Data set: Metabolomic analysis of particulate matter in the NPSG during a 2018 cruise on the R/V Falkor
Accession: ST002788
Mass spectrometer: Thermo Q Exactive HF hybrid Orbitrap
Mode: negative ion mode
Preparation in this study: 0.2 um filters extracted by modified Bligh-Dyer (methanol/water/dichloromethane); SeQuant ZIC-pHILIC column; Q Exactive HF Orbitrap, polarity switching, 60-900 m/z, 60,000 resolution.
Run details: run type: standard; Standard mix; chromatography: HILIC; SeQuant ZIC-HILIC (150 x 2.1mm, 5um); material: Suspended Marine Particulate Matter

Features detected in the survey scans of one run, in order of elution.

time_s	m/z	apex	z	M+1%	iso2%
790	259.023	4.4e5	-	-	-
790	191.056	8.8e4	-	-	-
791	311.897	1.0e5	-	-	-
791	83.993	8.4e4	-	-	-
792	66.009	3.0e5	-	-	-
792	93.008	1.9e5	-	-	-
792	149.046	1.6e5	-	-	-
792	75.008	1.2e5	-	-	-
792	146.035	1.1e5	-	-	-
792	198.078	1.1e5	-	-	-
793	148.051	4.5e5	-	-	-
793	92.024	4.5e5	-	-	-
793	136.051	3.6e5	-	-	-
793	134.035	3.3e5	-	-	-
793	118.040	2.5e5	-	-	-
793	65.997	2.0e5	-	-	-
793	403.556	1.6e5	-	-	-
793	108.019	1.6e5	-	-	-
793	111.019	9.6e4	-	-	-
793	127.039	8.5e4	-	-	-
793	161.046	7.7e4	-	-	-
793	60.870	5.0e5	-	-	-
793	114.018	1.2e5	-	-	-
793	213.073	8.7e4	-	-	-
794	61.027	2.6e5	-	-	-
794	99.044	1.1e5	-	-	-
794	277.129	1.0e5	-	-	-
795	61.009	1.6e5	-	-	-
795	84.008	1.2e5	-	-	-
795	249.970	9.9e4	-	-	-
796	96.968	3.3e5	-	-	-
796	161.081	8.7e4	-	-	-
796	220.179	8.5e4	-	-	-
797	61.005	1.6e5	-	-	-
798	177.077	1.3e5	-	-	-
798	129.091	9.5e4	-	-	-
798	117.091	8.0e4	-	-	-
799	311.085	1.0e5	-	-	-
800	187.062	2.0e5	-	-	-
800	133.040	1.7e5	-	-	-
800	202.073	1.6e5	-	-	-
800	172.062	1.5e5	-	-	-
800	185.082	7.9e4	-	-	-
801	60.974	1.7e5	-	-	-
802	76.969	3.5e5	-	-	-
802	207.953	1.0e5	-	-	-
802	60.869	4.1e5	-	-	-
802	85.028	1.3e5	-	-	-
802	213.073	1.1e5	-	-	-
803	68.013	4.6e5	-	-	-
803	65.013	4.4e5	-	-	-
803	74.024	1.8e5	-	-	-
803	311.398	1.2e5	-	-	-
804	254.698	2.4e5	-	-	-
805	61.010	1.5e5	-	-	-
805	129.055	1.4e5	-	-	-
805	157.015	1.2e5	-	-	-
805	173.977	8.0e4	-	-	-
806	80.964	3.7e5	-	-	-
806	187.958	1.0e5	-	-	-
807	129.018	9.0e4	-	-	-
807	255.923	8.1e4	-	-	-
809	131.035	4.6e5	-	-	-
809	146.071	1.7e5	-	-	-
810	61.027	2.9e5	-	-	-
810	96.976	1.2e5	-	-	-
810	142.962	1.0e5	-	-	-
812	199.170	1.6e5	-	-	-
813	84.008	1.2e5	-	-	-
813	127.039	9.1e4	-	-	-
813	221.937	8.7e4	-	-	-
813	346.872	7.2e4	-	-	-
814	115.039	1.3e5	-	-	-
814	125.899	1.1e5	-	-	-
814	173.082	9.6e4	-	-	-
814	207.953	9.3e4	-	-	-
815	61.027	2.3e5	-	-	-
815	60.957	2.0e5	-	-	-
815	227.331	1.9e5	-	-	-
815	256.947	1.2e5	-	-	-
816	121.028	1.4e5	-	-	-
816	61.009	1.3e5	-	-	-
816	158.007	1.1e5	-	-	-
816	150.030	8.9e4	-	-	-
816	107.933	7.6e4	-	-	-
817	134.986	1.3e5	-	-	-
817	83.993	1.1e5	-	-	-
818	80.011	8.2e4	-	-	-
818	187.958	8.0e4	-	-	-
819	134.035	4.8e5	-	-	-
819	97.040	2.1e5	-	-	-
819	187.062	1.5e5	-	-	-
819	160.051	1.3e5	-	-	-
819	198.956	1.2e5	-	-	-
819	249.970	1.2e5	-	-	-
819	99.044	9.5e4	-	-	-
820	312.397	1.0e5	-	-	-
821	61.036	1.7e5	-	-	-
821	60.870	4.0e5	-	-	-
821	61.017	2.1e5	-	-	-
821	101.023	7.8e4	-	-	-
822	76.997	1.4e5	-	-	-
822	117.091	8.0e4	-	-	-
823	118.040	4.5e5	-	-	-
823	162.067	3.0e5	-	-	-
823	161.082	1.3e5	-	-	-
823	133.059	1.0e5	-	-	-
823	80.916	8.1e4	-	-	-
825	227.328	1.2e5	-	-	-
826	311.897	1.1e5	-	-	-
826	134.984	9.0e4	-	-	-
827	66.009	4.7e5	-	-	-
827	148.051	4.7e5	-	-	-
827	163.062	4.7e5	-	-	-
827	107.024	3.6e5	-	-	-
827	82.040	3.5e5	-	-	-
827	65.997	3.4e5	-	-	-
827	159.067	3.3e5	-	-	-
827	108.019	3.2e5	-	-	-
827	110.035	3.0e5	-	-	-
827	99.019	2.6e5	-	-	-
827	149.046	2.3e5	-	-	-
827	125.035	2.2e5	-	-	-
827	121.040	2.2e5	-	-	-
827	152.046	2.1e5	-	-	-
827	198.078	1.9e5	-	-	-
827	227.332	1.9e5	-	-	-
827	137.035	1.7e5	-	-	-
827	60.975	1.6e5	-	-	-
827	96.056	1.4e5	-	-	-
827	60.973	1.4e5	-	-	-
827	100.039	1.2e5	-	-	-
827	108.056	1.1e5	-	-	-
828	93.008	2.0e5	-	-	-
830	160.051	1.6e5	-	-	-
830	61.009	1.3e5	-	-	-
830	85.028	1.1e5	-	-	-
830	216.089	1.0e5	-	-	-
830	89.023	9.4e4	-	-	-
830	207.953	8.7e4	-	-	-
832	61.027	2.6e5	-	-	-
832	166.054	1.2e5	-	-	-
832	203.093	8.1e4	-	-	-
833	60.967	4.8e5	-	-	-
833	146.071	1.3e5	-	-	-
834	60.957	1.9e5	-	-	-
835	254.698	1.2e5	-	-	-
835	201.077	1.1e5	-	-	-
835	84.008	1.0e5	-	-	-
836	99.044	1.1e5	-	-	-
836	101.034	9.8e4	-	-	-
837	107.933	1.4e5	-	-	-
837	311.398	9.8e4	-	-	-
838	127.039	1.2e5	-	-	-
838	129.091	9.7e4	-	-	-
839	174.974	6.1e4	-	-	-
840	143.978	1.4e5	-	-	-
840	164.082	9.9e4	-	-	-
840	125.899	8.7e4	-	-	-
840	61.028	1.6e5	-	-	-
840	134.071	1.0e5	-	-	-
840	311.898	9.8e4	-	-	-
841	134.984	9.5e4	-	-	-
841	135.055	7.7e4	-	-	-
841	119.024	7.6e4	-	-	-
842	134.986	1.2e5	-	-	-
843	60.957	3.3e5	-	-	-
843	207.953	8.6e4	-	-	-
843	142.962	7.4e4	-	-	-
844	138.937	8.8e4	-	-	-
845	114.019	1.3e5	-	-	-
846	149.008	1.0e5	-	-	-
847	61.036	1.6e5	-	-	-
847	80.916	1.2e5	-	-	-
847	256.947	9.8e4	-	-	-
848	108.056	9.7e4	-	-	-
848	185.082	9.4e4	-	-	-
849	227.328	1.7e5	-	-	-
849	157.015	1.4e5	-	-	-
849	208.949	1.4e5	-	-	-
849	134.987	6.6e4	-	-	-
850	103.998	3.5e5	-	-	-
851	121.028	1.5e5	-	-	-
851	107.933	8.7e4	-	-	-
851	127.039	8.0e4	-	-	-
852	560.876	2.0e5	-	-	-
852	198.078	1.3e5	-	-	-
853	194.930	1.7e5	-	-	-
854	143.978	9.3e4	-	-	-
855	130.040	4.9e5	-	-	-
855	120.056	4.4e5	-	-	-
855	157.051	4.0e5	-	-	-
855	107.024	3.9e5	-	-	-
855	159.067	3.9e5	-	-	-
855	118.040	3.7e5	-	-	-
855	65.997	3.7e5	-	-	-
855	133.051	3.3e5	-	-	-
855	125.035	3.3e5	-	-	-
855	124.051	3.2e5	-	-	-
855	175.062	3.2e5	-	-	-
855	98.024	3.1e5	-	-	-
855	108.019	2.7e5	-	-	-
855	97.040	2.6e5	-	-	-
855	111.019	2.6e5	-	-	-
855	93.008	2.4e5	-	-	-
855	121.040	2.3e5	-	-	-
855	187.062	2.2e5	-	-	-
855	144.056	2.1e5	-	-	-
855	133.040	2.0e5	-	-	-
855	149.046	2.0e5	-	-	-
855	96.056	1.8e5	-	-	-
855	160.051	1.7e5	-	-	-
855	202.073	1.7e5	-	-	-
855	146.071	1.7e5	-	-	-
855	173.082	1.7e5	-	-	-
855	75.008	1.7e5	-	-	-
855	99.019	1.5e5	-	-	-
855	60.974	1.5e5	-	-	-
855	161.046	1.3e5	-	-	-
855	135.970	1.2e5	-	-	-
855	147.030	1.2e5	-	-	-
855	156.942	1.2e5	-	-	-
855	562.874	9.4e4	-	-	-
856	81.045	3.9e5	-	-	-
856	61.027	2.8e5	-	-	-
856	95.024	2.8e5	-	-	-
856	111.055	2.4e5	-	-	-
856	116.024	1.6e5	-	-	-
856	119.024	1.6e5	-	-	-
856	94.963	1.1e5	-	-	-
856	203.093	9.4e4	-	-	-
857	213.073	1.3e5	-	-	-
858	61.017	1.7e5	-	-	-
858	172.062	1.6e5	-	-	-
858	125.899	1.0e5	-	-	-
858	348.870	8.3e4	-	-	-
859	131.035	4.4e5	-	-	-
859	90.009	2.7e5	-	-	-
859	98.955	1.9e5	-	-	-
859	61.009	1.3e5	-	-	-
859	207.953	1.1e5	-	-	-
859	100.039	1.1e5	-	-	-
859	161.082	9.5e4	-	-	-
859	311.398	9.7e4	-	-	-
860	150.066	3.0e5	-	-	-
860	137.035	1.5e5	-	-	-
861	61.036	2.3e5	-	-	-
863	143.070	6.8e4	-	-	-
864	346.872	1.4e5	-	-	-
864	166.054	1.2e5	-	-	-
864	215.093	8.5e4	-	-	-
866	107.933	8.0e4	-	-	-
867	134.985	9.9e4	-	-	-
868	61.010	1.4e5	-	-	-
868	136.979	1.6e5	-	-	-
869	198.956	2.4e5	-	-	-
869	80.011	2.3e5	-	-	-
869	156.942	2.1e5	-	-	-
869	249.970	1.4e5	-	-	-
869	80.916	1.1e5	-	-	-
869	129.091	9.8e4	-	-	-
870	186.078	3.1e5	-	-	-
870	175.062	3.1e5	-	-	-
870	187.062	1.9e5	-	-	-
870	216.089	1.2e5	-	-	-
870	113.034	1.1e5	-	-	-
871	210.078	1.3e5	-	-	-
871	203.093	1.0e5	-	-	-
872	185.082	1.0e5	-	-	-
872	60.977	9.9e4	-	-	-
874	122.035	5.1e5	-	-	-
874	148.051	4.9e5	-	-	-
874	136.051	4.9e5	-	-	-
874	131.035	4.8e5	-	-	-
874	120.056	4.5e5	-	-	-
874	105.045	4.5e5	-	-	-
874	157.051	4.1e5	-	-	-
874	118.040	3.9e5	-	-	-
874	123.055	3.5e5	-	-	-
874	134.035	3.1e5	-	-	-
874	95.024	3.0e5	-	-	-
874	110.035	2.6e5	-	-	-
874	189.078	2.5e5	-	-	-
874	160.051	2.2e5	-	-	-
874	149.046	2.2e5	-	-	-
874	93.008	2.0e5	-	-	-
874	121.040	1.9e5	-	-	-
874	144.056	1.9e5	-	-	-
874	198.078	1.7e5	-	-	-
874	119.024	1.7e5	-	-	-
874	60.974	1.5e5	-	-	-
874	202.073	1.5e5	-	-	-
874	137.035	1.4e5	-	-	-
874	111.019	1.3e5	-	-	-
874	84.008	1.3e5	-	-	-
874	96.976	1.1e5	-	-	-
875	82.040	4.8e5	-	-	-
875	81.045	4.6e5	-	-	-
875	82.029	4.4e5	-	-	-
875	111.055	2.9e5	-	-	-
875	97.040	1.9e5	-	-	-
875	99.019	1.7e5	-	-	-
875	107.933	1.3e5	-	-	-
875	164.046	1.1e5	-	-	-
875	114.019	1.1e5	-	-	-
875	89.013	7.8e4	-	-	-
877	111.008	4.6e5	-	-	-
877	174.012	3.2e5	-	-	-
877	562.875	7.8e4	-	-	-
878	108.055	8.6e4	-	-	-
878	174.974	1.1e5	-	-	-
878	141.965	1.0e5	-	-	-
879	76.997	7.7e4	-	-	-
880	61.004	1.6e5	-	-	-
880	129.091	8.1e4	-	-	-
881	61.017	2.7e5	-	-	-
882	207.953	9.5e4	-	-	-
883	140.965	4.7e5	-	-	-
883	105.935	2.1e5	-	-	-
884	61.001	4.7e5	-	-	-
884	60.979	1.4e5	-	-	-
885	171.067	4.9e5	-	-	-
885	146.071	1.8e5	-	-	-
885	160.051	1.7e5	-	-	-
885	133.040	1.7e5	-	-	-
885	187.062	1.7e5	-	-	-
885	172.062	1.6e5	-	-	-
885	256.947	1.6e5	-	-	-
885	116.024	1.5e5	-	-	-
885	161.046	1.5e5	-	-	-
885	216.089	1.3e5	-	-	-
885	203.093	8.2e4	-	-	-
886	60.870	4.2e5	-	-	-
886	208.949	1.3e5	-	-	-
886	125.899	9.1e4	-	-	-
886	94.963	8.4e4	-	-	-
887	191.019	2.8e5	-	-	-
887	149.046	1.3e5	-	-	-
887	78.958	9.7e4	-	-	-
887	184.062	9.1e4	-	-	-
888	61.027	3.1e5	-	-	-
889	121.040	1.8e5	-	-	-
889	135.055	1.1e5	-	-	-
889	84.008	1.1e5	-	-	-
889	96.008	9.8e4	-	-	-
890	157.051	3.3e5	-	-	-
890	137.035	1.3e5	-	-	-
890	311.897	1.2e5	-	-	-
890	157.997	1.1e5	-	-	-
892	201.077	1.0e5	-	-	-
892	107.933	1.0e5	-	-	-
893	61.017	4.7e5	-	-	-
894	129.091	9.2e4	-	-	-
894	101.023	8.9e4	-	-	-
895	187.958	8.8e4	-	-	-
896	114.019	1.2e5	-	-	-
896	96.056	1.2e5	-	-	-
896	140.046	1.1e5	-	-	-
896	135.970	9.6e4	-	-	-
898	114.935	4.3e5	-	-	-
898	128.967	2.2e5	-	-	-
898	227.328	2.0e5	-	-	-
898	213.073	1.0e5	-	-	-
898	100.039	9.8e4	-	-	-
898	96.976	6.9e4	-	-	-
899	75.008	1.7e5	-	-	-
899	60.973	1.3e5	-	-	-
899	96.969	1.3e5	-	-	-
900	88.987	1.5e5	-	-	-
901	94.963	9.2e4	-	-	-
903	175.062	3.2e5	-	-	-
903	162.066	3.1e5	-	-	-
903	144.056	2.7e5	-	-	-
903	198.078	2.2e5	-	-	-
903	146.035	2.2e5	-	-	-
903	172.062	2.1e5	-	-	-
903	160.051	2.1e5	-	-	-
903	111.019	1.8e5	-	-	-
903	119.024	1.6e5	-	-	-
903	202.073	1.5e5	-	-	-
903	150.030	1.2e5	-	-	-
903	210.078	1.0e5	-	-	-
903	213.089	7.8e4	-	-	-
904	122.035	4.5e5	-	-	-
904	66.009	4.2e5	-	-	-
904	65.997	4.0e5	-	-	-
904	86.024	3.8e5	-	-	-
904	82.040	3.8e5	-	-	-
904	108.019	2.7e5	-	-	-
904	98.024	2.6e5	-	-	-
904	138.066	2.6e5	-	-	-
904	149.046	1.7e5	-	-	-
904	110.043	1.4e5	-	-	-
904	60.974	1.3e5	-	-	-
904	96.056	1.2e5	-	-	-
904	113.034	1.2e5	-	-	-
904	94.029	1.2e5	-	-	-
904	166.061	1.1e5	-	-	-
904	96.008	1.0e5	-	-	-
904	134.985	9.0e4	-	-	-
